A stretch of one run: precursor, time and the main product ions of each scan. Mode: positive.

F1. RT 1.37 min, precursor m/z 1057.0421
  136.0710 ... 16
  154.0736 ... 7
  227.0832 ... 6
  680.8602 ... 3
  864.2766 ... 6
  878.7955 ... 4
  891.1498 ... 4
  922.0336 ... 3
  943.9982 ... 100
  944.2221 ... 4
  944.4615 ... 4
  944.7463 ... 3
  944.9869 ... 19
  946.0016 ... 7
  947.0554 ... 5
  992.6146 ... 3
  1002.4350 ... 3
  1040.9670 ... 3

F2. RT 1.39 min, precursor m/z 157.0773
  95.0840 ... 31
  110.0932 ... 20
  124.9715 ... 20
  133.9807 ... 48
  141.0871 ... 28
  142.9856 ... 20
  157.0805 ... 100

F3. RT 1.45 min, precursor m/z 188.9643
  84.9576 ... 29
  143.9950 ... 19
  144.0633 ... 19
  146.1059 ... 10
  151.9077 ... 27
  162.0044 ... 100
  168.9260 ... 26
  170.0226 ... 25
  170.9650 ... 27

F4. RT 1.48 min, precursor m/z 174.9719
  138.9625 ... 17
  143.9743 ... 8
  158.0033 ... 12
  160.0788 ... 11
  174.9753 ... 100

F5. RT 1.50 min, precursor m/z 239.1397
  89.0575 ... 100
  133.0854 ... 93
  134.0848 ... 99
  158.9299 ... 60
  177.1086 ... 88
  195.0142 ... 97
  202.9842 ... 88
  214.9200 ... 16
  219.0519 ... 69
  221.1230 ... 91

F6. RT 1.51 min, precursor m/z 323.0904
  207.0505 ... 15
  209.1088 ... 15
  211.0963 ... 17
  215.0202 ... 24
  226.0683 ... 20
  261.1705 ... 32
  277.0961 ... 100
  278.1024 ... 13
  295.0808 ... 15
  296.1119 ... 20
  313.9372 ... 5

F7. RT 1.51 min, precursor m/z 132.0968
  86.0956 ... 100

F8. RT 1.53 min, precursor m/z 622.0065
  207.9527 ... 33
  243.9379 ... 32
  244.9215 ... 76
  245.9346 ... 51
  269.9289 ... 32
  287.9480 ... 44
  289.9427 ... 38
  329.9637 ... 42
  363.3347 ... 60
  418.8314 ... 36
  435.9874 ... 36
  476.0081 ... 52
  492.7699 ... 57
  505.7877 ... 43
  539.9985 ... 100
  540.0197 ... 83
  559.0431 ... 43
  575.4584 ... 48

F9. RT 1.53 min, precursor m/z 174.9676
  114.0910 ... 100
  116.9742 ... 78
  141.0902 ... 82
  158.0316 ... 80

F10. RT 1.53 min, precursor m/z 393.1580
  165.0307 ... 100
  193.0484 ... 24
  237.0928 ... 57
  240.8865 ... 39
  255.8365 ... 83
  327.1656 ... 53
  355.0569 ... 51
  361.1426 ... 28
  373.1167 ... 13
  375.3642 ... 66
  375.8814 ... 72
  377.2164 ... 22

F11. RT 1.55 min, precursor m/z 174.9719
  102.0895 ... 69
  138.9625 ... 100
  156.1097 ... 51
  156.9709 ... 54
  158.0054 ... 44

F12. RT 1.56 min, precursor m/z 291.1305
  181.0856 ... 34
  182.0872 ... 100
  254.9114 ... 62
  275.0749 ... 87
  281.9064 ... 89

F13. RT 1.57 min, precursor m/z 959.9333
  512.8166 ... 40
  533.5737 ... 10
  533.8144 ... 64
  554.5806 ... 46
  670.1229 ... 12
  681.7690 ... 100
  702.7624 ... 48
  706.5983 ... 56
  792.6490 ... 26
  794.0142 ... 72
  794.6333 ... 69
  823.7140 ... 71
  825.7005 ... 70
  831.9125 ... 54
  861.7233 ... 43
  879.1782 ... 14
  930.5953 ... 37

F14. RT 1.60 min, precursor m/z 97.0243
  97.0055 ... 100
  97.5126 ... 17

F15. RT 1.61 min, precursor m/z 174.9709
  106.9955 ... 70
  114.0148 ... 31
  130.0386 ... 64
  138.9581 ... 68
  141.0898 ... 62
  156.9594 ... 100

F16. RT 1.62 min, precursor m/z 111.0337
  79.0136 ... 54
  88.0319 ... 58
  90.0081 ... 27
  96.0089 ... 37
  97.0279 ... 100

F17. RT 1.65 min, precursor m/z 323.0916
  114.1047 ... 5
  181.0516 ... 28
  207.0518 ... 64
  233.0675 ... 28
  248.9498 ... 40
  251.0830 ... 27
  277.0923 ... 100
  278.0919 ... 28
  280.9474 ... 36
  295.1091 ... 63
  295.1654 ... 32
  297.1290 ... 14
  301.0401 ... 41
  309.9303 ... 14
  321.1570 ... 29

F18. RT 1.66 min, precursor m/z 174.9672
  106.9878 ... 48
  125.0004 ... 20
  138.9686 ... 41
  145.0443 ... 50
  156.9613 ... 40
  157.9744 ... 75
  157.9986 ... 100
  159.0075 ... 46
  161.9985 ... 13
  165.0878 ... 37

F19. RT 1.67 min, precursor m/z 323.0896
  101.0617 ... 15
  120.9859 ... 9
  189.0401 ... 29
  215.1413 ... 15
  233.0620 ... 18
  233.8545 ... 13
  234.9471 ... 13
  241.9810 ... 15
  259.8594 ... 19
  261.1684 ... 11
  262.9908 ... 10
  277.0962 ... 100
  284.8621 ... 7
  295.1094 ... 11
  308.2507 ... 9

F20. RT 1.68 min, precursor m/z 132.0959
  86.0972 ... 100
  113.9623 ... 43
  114.9618 ... 65

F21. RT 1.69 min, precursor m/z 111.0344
  87.0036 ... 32
  88.0242 ... 100
  96.0100 ... 41
  97.9917 ... 21
  100.0311 ... 40
  111.0369 ... 33

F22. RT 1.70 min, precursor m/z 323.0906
  189.0482 ... 16
  196.9368 ... 5
  207.0609 ... 17
  211.0964 ... 11
  233.1779 ... 20
  234.0678 ... 17
  242.9433 ... 15
  251.0773 ... 52
  277.0924 ... 100
  291.0513 ... 10
  295.1082 ... 8
  296.1148 ... 19
  296.9385 ... 16
  303.1816 ... 14

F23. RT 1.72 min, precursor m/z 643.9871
  143.8947 ... 21
  384.1045 ... 100
  387.2353 ... 24
  403.8437 ... 57
  457.9669 ... 79
  475.8714 ... 87
  488.8197 ... 64
  507.4448 ... 92
  514.8627 ... 68
  524.7770 ... 54
  531.0798 ... 66
  560.2559 ... 73
  566.8859 ... 62
  592.8895 ... 77
  625.7610 ... 74

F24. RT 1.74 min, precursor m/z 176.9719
  107.0830 ... 40
  115.9666 ... 99
  120.0847 ... 20
  128.9719 ... 51
  132.0361 ... 100
  140.9582 ... 64
  141.0907 ... 83
  148.0124 ... 11
  150.9917 ... 69
  157.9987 ... 92

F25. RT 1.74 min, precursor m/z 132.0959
  86.1772 ... 16
  99.5323 ... 100
  113.9598 ... 30
  132.0968 ... 31

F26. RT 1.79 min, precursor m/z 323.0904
  147.0829 ... 5
  166.0874 ... 9
  175.1469 ... 4
  189.0437 ... 18
  195.0636 ... 8
  206.8930 ... 9
  207.0541 ... 6
  215.0560 ... 6
  233.0701 ... 41
  251.0808 ... 23
  265.0659 ... 3
  276.9114 ... 5
  277.0953 ... 100
  278.1013 ... 7
  295.0778 ... 4
  295.1037 ... 10
  303.0673 ... 11
  321.1592 ... 3

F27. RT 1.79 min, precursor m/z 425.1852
  255.8706 ... 31
  256.9786 ... 85
  291.0901 ... 100
  355.6534 ... 91
  367.8667 ... 84
  370.8571 ... 72
  374.9589 ... 67
  420.1037 ... 20
  422.8722 ... 81
  423.1868 ... 85
  423.3212 ... 64

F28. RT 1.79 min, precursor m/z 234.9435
  157.9204 ... 71
  174.0521 ... 100
  185.0447 ... 45
  198.9270 ... 39
  198.9537 ... 93
  203.9266 ... 87
  211.9419 ... 38
  219.0885 ... 45
  233.1528 ... 57

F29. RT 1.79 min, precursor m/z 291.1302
  102.0376 ... 15
  180.0753 ... 90
  189.0561 ... 61
  192.9081 ... 49
  217.8600 ... 15
  232.9232 ... 44
  246.1180 ... 60
  266.9148 ... 100

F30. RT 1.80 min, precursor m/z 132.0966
  85.0833 ... 21
  86.0955 ... 38
  109.0439 ... 17
  113.9635 ... 18
  114.9637 ... 16
  115.0773 ... 23
  132.0988 ... 100

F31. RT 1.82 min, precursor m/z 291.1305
  101.0545 ... 63
  152.0561 ... 49
  172.0936 ... 50
  212.1607 ... 52
  233.0639 ... 57
  236.9050 ... 54
  242.9008 ... 100
  246.1242 ... 39
  270.9177 ... 84

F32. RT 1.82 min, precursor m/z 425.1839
  139.0373 ... 72
  271.0991 ... 17
  287.0494 ... 99
  288.9347 ... 60
  291.0762 ... 98
  306.0854 ... 47
  328.2370 ... 100
  338.8894 ... 94
  340.1348 ... 72
  340.1784 ... 22
  353.1205 ... 77
  356.8745 ... 73
  360.8337 ... 88
  365.1600 ... 78
  367.8897 ... 85
  368.8453 ... 70
  369.8831 ... 22

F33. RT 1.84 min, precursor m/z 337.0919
  91.0509 ... 72
  129.0536 ... 62
  153.0560 ... 72
  203.1369 ... 12
  246.7993 ... 14
  258.0093 ... 100
  291.3389 ... 48
  291.8850 ... 38
  292.7583 ... 20
  293.3288 ... 30
  294.1374 ... 34
  309.0357 ... 70
  311.1882 ... 48
  311.8737 ... 88
  318.9252 ... 55
  321.1534 ... 59
  335.1621 ... 62

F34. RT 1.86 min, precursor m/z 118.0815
  85.8798 ... 23
  95.0290 ... 100

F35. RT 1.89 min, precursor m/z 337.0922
  139.0362 ... 16
  171.0943 ... 3
  200.1346 ... 8
  212.8976 ... 10
  241.1027 ... 9
  277.0429 ... 15
  318.9220 ... 10
  324.8990 ... 9
  332.8878 ... 11
  335.1674 ... 100

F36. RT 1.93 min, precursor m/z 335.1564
  218.8654 ... 38
  233.9145 ... 100
  288.8923 ... 76
  290.8930 ... 57
  291.0264 ... 52
  296.0594 ... 90
  312.9338 ... 56
  331.9388 ... 29
  333.0314 ... 34
  333.1498 ... 37
  333.2076 ... 75

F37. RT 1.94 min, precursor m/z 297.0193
  120.0786 ... 100
  139.0365 ... 30
  153.1214 ... 53
  166.0872 ... 42
  168.9572 ... 10
  187.1074 ... 19
  187.1404 ... 43
  194.0768 ... 35
  207.0692 ... 35
  217.0672 ... 42
  253.1669 ... 32
  270.1070 ... 36
  273.1065 ... 44
  295.1581 ... 60

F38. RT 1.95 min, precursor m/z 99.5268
  88.0212 ... 100
  89.0252 ... 21
  90.5243 ... 48

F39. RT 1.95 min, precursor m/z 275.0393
  97.0245 ... 24
  107.0682 ... 21
  193.0776 ... 15
  194.0829 ... 62
  194.1938 ... 19
  195.0896 ... 50
  212.9227 ... 16
  217.0134 ... 19
  220.2031 ... 17
  223.9232 ... 16
  226.0717 ... 100
  226.8877 ... 27
  230.9271 ... 12
  234.9597 ... 19
  254.9209 ... 22
  257.2494 ... 13
  258.2604 ... 14
  272.0581 ... 13

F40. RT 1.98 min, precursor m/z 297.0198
  120.0769 ... 59
  166.0666 ... 30
  194.9947 ... 45
  207.0502 ... 61
  215.0750 ... 67
  218.0672 ... 67
  233.0337 ... 58
  244.9791 ... 51
  253.1423 ... 64
  264.9787 ... 78
  267.9342 ... 43
  271.0360 ... 90
  278.9163 ... 80
  279.0728 ... 51
  279.2234 ... 55
  280.1137 ... 29
  289.0208 ... 100

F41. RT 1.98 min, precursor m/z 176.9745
  87.0454 ... 81
  95.0041 ... 11
  133.9796 ... 84
  143.0107 ... 43
  154.0673 ... 85
  158.0003 ... 66
  158.9692 ... 100
  159.9614 ... 25

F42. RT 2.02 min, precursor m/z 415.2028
  109.0228 ... 23
  127.0288 ... 38
  131.0836 ... 26
  139.0404 ... 20
  151.0963 ... 19
  185.0836 ... 100
  215.1021 ... 35
  229.1036 ... 43
  236.8800 ... 20
  259.1192 ... 81
  260.1169 ... 19
  262.0716 ... 26
  371.8693 ... 29
  375.0432 ... 19
  383.1893 ... 80
  393.0465 ... 27
  398.2286 ... 28
  413.2596 ... 20

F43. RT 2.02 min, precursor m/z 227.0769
  104.0276 ... 26
  105.8587 ... 11
  137.0103 ... 4
  151.0384 ... 37
  167.0443 ... 39
  174.0267 ... 42
  187.0207 ... 6
  192.0348 ... 22
  197.0123 ... 15
  202.9462 ... 28
  205.0698 ... 100
  207.0483 ... 16
  207.9861 ... 29
  208.9874 ... 24
  220.0541 ... 22

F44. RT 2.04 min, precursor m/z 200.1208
  95.0819 ... 8
  112.1145 ... 23
  154.1219 ... 100
  155.1228 ... 16
  164.9955 ... 12
  181.1057 ... 8
  182.1288 ... 7
  182.9778 ... 5
  193.0415 ... 10
  193.9598 ... 8

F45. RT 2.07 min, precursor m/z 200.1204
  84.9594 ... 10
  95.0841 ... 12
  112.1084 ... 20
  154.1225 ... 100
  154.8646 ... 2
  155.1171 ... 7
  180.9448 ... 2
  193.9892 ... 7
  197.0566 ... 8

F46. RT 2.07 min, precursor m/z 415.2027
  107.0672 ... 32
  109.0239 ... 19
  110.0354 ... 16
  127.0360 ... 31
  133.0848 ... 68
  151.0966 ... 21
  171.0623 ... 63
  172.0621 ... 17
  185.0771 ... 49
  204.9348 ... 17
  215.0939 ... 100
  216.0977 ... 20
  229.1080 ... 38
  259.1140 ... 69
  260.1215 ... 16
  321.1550 ... 17
  367.1895 ... 16
  383.1989 ... 63

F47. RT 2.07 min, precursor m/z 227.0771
  100.9905 ... 39
  103.0208 ... 40
  143.0028 ... 36
  147.0505 ... 55
  174.0250 ... 40
  174.0562 ... 34
  175.0607 ... 35
  177.0038 ... 35
  181.0432 ... 47
  183.1746 ... 42
  184.9776 ... 42
  189.0626 ... 34
  192.0316 ... 100
  193.0291 ... 43
  202.9859 ... 33
  203.0250 ... 32
  207.0550 ... 36
  211.0669 ... 57

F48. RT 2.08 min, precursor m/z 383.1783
  130.0994 ... 11
  141.0553 ... 46
  153.0565 ... 98
  171.0611 ... 28
  172.0676 ... 35
  185.0781 ... 61
  215.0877 ... 100
  235.1077 ... 27
  258.0503 ... 31
  259.1138 ... 58
  288.9734 ... 10
  303.1558 ... 54
  312.8577 ... 41
  314.2617 ... 10
  335.1140 ... 41
  356.4004 ... 32
  370.0244 ... 28
  375.0754 ... 37

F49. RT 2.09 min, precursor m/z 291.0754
  84.0858 ... 7
  95.0520 ... 7
  111.0438 ... 6
  123.0428 ... 50
  137.0575 ... 7
  139.0389 ... 100
  140.0450 ... 18
  143.0467 ... 7
  147.0444 ... 15
  161.0956 ... 8
  165.0557 ... 79
  165.1072 ... 8
  166.0583 ... 12
  182.0163 ... 6
  189.0560 ... 10
  207.0674 ... 15
  249.0797 ... 13
  273.0733 ... 25

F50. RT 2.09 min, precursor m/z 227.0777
  108.0320 ... 42
  113.0333 ... 52
  126.0453 ... 46
  137.0132 ... 40
  139.0388 ... 61
  146.0388 ... 42
  147.0476 ... 64
  151.0318 ... 44
  169.0628 ... 47
  174.0244 ... 51
  180.0561 ... 68
  183.0395 ... 53
  184.9675 ... 100
  192.0332 ... 51
  201.0027 ... 47
  209.0060 ... 43
  215.0934 ... 42
  218.0811 ... 43

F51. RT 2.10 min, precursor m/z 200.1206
  95.0834 ... 38
  112.1113 ... 21
  144.0086 ... 5
  150.0229 ... 5
  154.1205 ... 100
  154.1799 ... 2
  155.1280 ... 8
  155.1578 ... 5
  182.1108 ... 6
  183.0217 ... 4
  183.1035 ... 6

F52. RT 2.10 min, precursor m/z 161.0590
  84.9597 ... 8
  97.9672 ... 8
  100.1090 ... 7
  113.0394 ... 9
  113.9596 ... 6
  117.0389 ... 10
  120.9816 ... 9
  126.0466 ... 10
  131.9750 ... 6
  139.0530 ... 12
  140.0499 ... 6
  141.9523 ... 5
  144.1043 ... 2
  148.0542 ... 11
  149.0123 ... 1
  152.0578 ... 10
  161.0624 ... 100

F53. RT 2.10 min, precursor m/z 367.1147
  101.0519 ... 4
  189.0422 ... 8
  207.0541 ... 8
  233.0677 ... 14
  251.0820 ... 11
  252.0931 ... 4
  259.0768 ... 2
  277.0944 ... 24
  295.1078 ... 3
  299.7188 ... 3
  315.8796 ... 3
  319.9833 ... 3
  321.1216 ... 100
  322.1254 ... 11
  340.9277 ... 2
  351.2328 ... 4
  353.1556 ... 4
  365.1610 ... 3

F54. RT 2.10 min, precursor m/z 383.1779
  97.0273 ... 53
  125.0560 ... 35
  151.1017 ... 36
  153.0556 ... 75
  161.0616 ... 39
  172.0599 ... 50
  185.0834 ... 27
  215.0949 ... 95
  241.1041 ... 24
  259.1151 ... 100
  260.1194 ... 24
  273.1284 ... 29
  278.1288 ... 28
  312.8953 ... 23
  313.0436 ... 23
  331.2120 ... 31
  332.8966 ... 23
  364.9254 ... 30

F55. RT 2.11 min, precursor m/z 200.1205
  95.0849 ... 21
  112.1101 ... 14
  154.0982 ... 7
  154.1223 ... 100
  155.1214 ... 13
  155.9314 ... 2
  164.9845 ... 9
  174.0214 ... 7
  182.1093 ... 1

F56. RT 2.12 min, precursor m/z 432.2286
  87.0479 ... 27
  151.0918 ... 31
  153.0628 ... 39
  173.0813 ... 21
  195.1243 ... 36
  214.0774 ... 28
  215.0895 ... 70
  259.1283 ... 46
  305.8340 ... 22
  314.3216 ... 24
  321.1205 ... 25
  321.1434 ... 35
  332.8528 ... 27
  365.1779 ... 36
  383.1906 ... 100
  384.1947 ... 52
  405.2499 ... 24
  415.2206 ... 53

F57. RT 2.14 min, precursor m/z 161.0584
  117.0317 ... 21
  124.9929 ... 20
  126.0402 ... 18
  126.1296 ... 4
  131.9760 ... 26
  137.0132 ... 17
  139.0511 ... 100
  143.0680 ... 21
  143.9954 ... 39
  145.0188 ... 23
  148.0577 ... 70
  148.9722 ... 28

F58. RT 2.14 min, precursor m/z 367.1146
  135.0839 ... 3
  172.0552 ... 2
  189.0405 ... 2
  207.0546 ... 6
  227.0844 ... 3
  233.0652 ... 7
  251.0757 ... 11
  260.0310 ... 2
  276.9389 ... 3
  277.0957 ... 17
  278.0984 ... 2
  285.1012 ... 2
  285.1858 ... 2
  295.1044 ... 4
  297.1061 ... 2
  321.1215 ... 100
  321.2507 ... 2
  322.1240 ... 12

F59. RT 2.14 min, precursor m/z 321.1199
  121.9955 ... 12
  130.9961 ... 17
  158.9944 ... 5
  188.0667 ... 25
  189.0494 ... 44
  207.0572 ... 22
  217.0388 ... 30
  219.0281 ... 21
  261.1252 ... 35
  274.9531 ... 15
  283.8230 ... 7
  288.9614 ... 16
  306.3788 ... 22
  319.1402 ... 100
  319.2037 ... 4

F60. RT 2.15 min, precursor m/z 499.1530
  98.9956 ... 18
  151.0446 ... 16
  200.0407 ... 20
  207.0126 ... 15
  231.0533 ... 20
  259.0446 ... 21
  270.9353 ... 24
  301.1088 ... 17
  348.1483 ... 17
  365.1512 ... 17
  367.0807 ... 28
  370.1221 ... 17
  390.3599 ... 15
  409.1477 ... 25
  453.1641 ... 100
  454.1672 ... 37
  455.1656 ... 16
  496.2642 ... 21

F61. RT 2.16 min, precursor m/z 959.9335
  193.9837 ... 17
  252.9253 ... 64
  309.1020 ... 48
  501.1517 ... 47
  518.7707 ... 53
  558.1893 ... 17
  617.1215 ... 35
  644.0139 ... 100
  743.4796 ... 80
  779.5658 ... 77
  780.2011 ... 59
  833.6450 ... 70
  851.6155 ... 70
  957.9806 ... 56

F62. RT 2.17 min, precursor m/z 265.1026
  147.0446 ... 49
  149.0062 ... 7
  168.0527 ... 50
  171.1578 ... 36
  175.0723 ... 46
  178.0408 ... 31
  190.0687 ... 92
  207.0617 ... 29
  212.0356 ... 28
  212.0820 ... 100
  222.9933 ... 7
  223.1091 ... 5
  234.0890 ... 22
  237.1485 ... 36
  243.0396 ... 32
  259.9928 ... 48

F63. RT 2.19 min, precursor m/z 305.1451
  93.0657 ... 29
  111.1198 ... 18
  125.1339 ... 21
  137.0618 ... 100
  181.0837 ... 16
  211.8680 ... 15
  217.9612 ... 38
  227.8857 ... 19
  235.0832 ... 21
  246.9491 ... 24
  263.9098 ... 16
  265.1770 ... 14
  277.0885 ... 22
  285.1310 ... 32
  288.9431 ... 46

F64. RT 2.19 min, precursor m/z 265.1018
  86.0969 ... 66
  121.0932 ... 82
  153.0442 ... 89
  160.0511 ... 16
  175.0603 ... 100
  178.9834 ... 55
  185.0807 ... 48
  190.0639 ... 55
  205.0473 ... 77
  206.9867 ... 62
  216.1364 ... 89
  219.0874 ... 62
  226.1641 ... 47
  242.9722 ... 14

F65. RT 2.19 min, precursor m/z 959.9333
  240.0748 ... 83
  444.9206 ... 17
  537.1326 ... 46
  559.9377 ... 37
  576.9263 ... 49
  635.4014 ... 54
  676.7708 ... 16
  692.3771 ... 16
  693.6972 ... 45
  698.9729 ... 55
  699.2088 ... 79
  732.8282 ... 76
  779.6920 ... 26
  840.6298 ... 91
  871.6719 ... 100
  902.9378 ... 46
  942.8167 ... 21
  957.9875 ... 87

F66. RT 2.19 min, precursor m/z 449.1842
  153.0509 ... 73
  161.0920 ... 74
  183.0683 ... 60
  207.0475 ... 27
  227.0834 ... 87
  238.0286 ... 27
  255.0656 ... 100
  256.9955 ... 55
  270.0126 ... 50
  270.0914 ... 64
  299.0370 ... 54
  369.8405 ... 40
  380.1996 ... 48
  389.1026 ... 27
  403.0786 ... 40
  419.0861 ... 65
  422.1051 ... 54
  427.8596 ... 67

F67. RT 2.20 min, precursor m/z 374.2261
  119.0701 ... 8
  133.0791 ... 3
  145.0874 ... 7
  151.0973 ... 7
  189.1157 ... 11
  251.2073 ... 7
  288.0667 ... 6
  308.9062 ... 5
  325.9482 ... 9
  341.0125 ... 7
  351.9221 ... 3
  352.0725 ... 8
  354.0119 ... 3
  356.3607 ... 9
  357.1447 ... 5
  357.2140 ... 100
  358.2119 ... 5
  372.1991 ... 6

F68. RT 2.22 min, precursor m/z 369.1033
  153.0569 ... 59
  172.9720 ... 80
  185.1279 ... 42
  209.1150 ... 44
  223.9871 ... 100
  233.0405 ... 75
  235.0190 ... 13
  241.0375 ... 53
  244.1295 ... 47
  267.0160 ... 58
  283.0170 ... 33
  290.8954 ... 17
  298.8746 ... 63
  308.0981 ... 39
  317.2024 ... 34
  341.9935 ... 24

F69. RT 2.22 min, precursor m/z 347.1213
  126.0613 ... 4
  140.0393 ... 3
  153.0550 ... 19
  170.0573 ... 4
  185.0807 ... 100
  186.0831 ... 14
  187.0819 ... 2
  221.0818 ... 6
  233.0597 ... 3
  247.1509 ... 4
  261.1570 ... 3
  268.0854 ... 2
  287.9404 ... 5
  288.2147 ... 2
  288.2313 ... 3
  330.9594 ... 4
  347.1237 ... 3

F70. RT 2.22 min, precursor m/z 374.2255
  89.0596 ... 19
  101.0583 ... 11
  133.0843 ... 41
  145.0817 ... 12
  163.0938 ... 10
  182.0827 ... 17
  195.0586 ... 10
  259.0710 ... 8
  259.1113 ... 11
  268.1558 ... 8
  270.8978 ... 14
  314.1805 ... 8
  317.1609 ... 13
  328.8770 ... 13
  356.8932 ... 7
  357.2129 ... 100
  358.2151 ... 41
  358.2945 ... 8

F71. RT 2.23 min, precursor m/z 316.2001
  102.0916 ... 100
  115.0389 ... 11
  123.1168 ... 19
  149.0600 ... 28
  159.1193 ... 13
  169.0629 ... 8
  182.0567 ... 10
  184.1703 ... 9
  194.0368 ... 17
  197.0796 ... 12
  198.9374 ... 10
  209.0843 ... 11
  227.0878 ... 13
  228.0916 ... 7
  245.9611 ... 8
  251.0931 ... 8
  255.0198 ... 7
  281.1024 ... 24

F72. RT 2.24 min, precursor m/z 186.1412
  95.0839 ... 100
  111.1113 ... 31
  113.0988 ... 30
  123.0802 ... 68
  125.9807 ... 4
  148.9378 ... 25
  151.0704 ... 22
  153.0505 ... 12
  168.0927 ... 6
  169.0748 ... 28
  169.1225 ... 57

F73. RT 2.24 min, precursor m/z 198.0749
  117.0341 ... 31
  145.0194 ... 26
  145.0476 ... 27
  151.0370 ... 28
  157.9751 ... 19
  160.9603 ... 24
  163.0243 ... 25
  174.9877 ... 34
  176.0736 ... 100
  179.9947 ... 27
  188.9778 ... 25

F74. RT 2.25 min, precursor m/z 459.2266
  129.0531 ... 8
  133.0867 ... 14
  141.0554 ... 6
  153.0533 ... 36
  171.0642 ... 22
  172.0685 ... 6
  185.0794 ... 20
  195.1211 ... 22
  197.0781 ... 10
  215.0918 ... 45
  229.1081 ... 21
  259.1173 ... 100
  260.1203 ... 15
  273.1317 ... 7
  303.1424 ... 58
  304.1454 ... 9
  427.2173 ... 46
  428.2216 ... 12

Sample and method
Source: Homo sapiens
Mass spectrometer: maXis
Sample: material: facial skin swab; extract: ethanol-water 1:1; method: C18 reverse phase, ESI positive, maXis; clinical group: healthy
Title: Shiseido skin samples
Tags: skin, beauty products
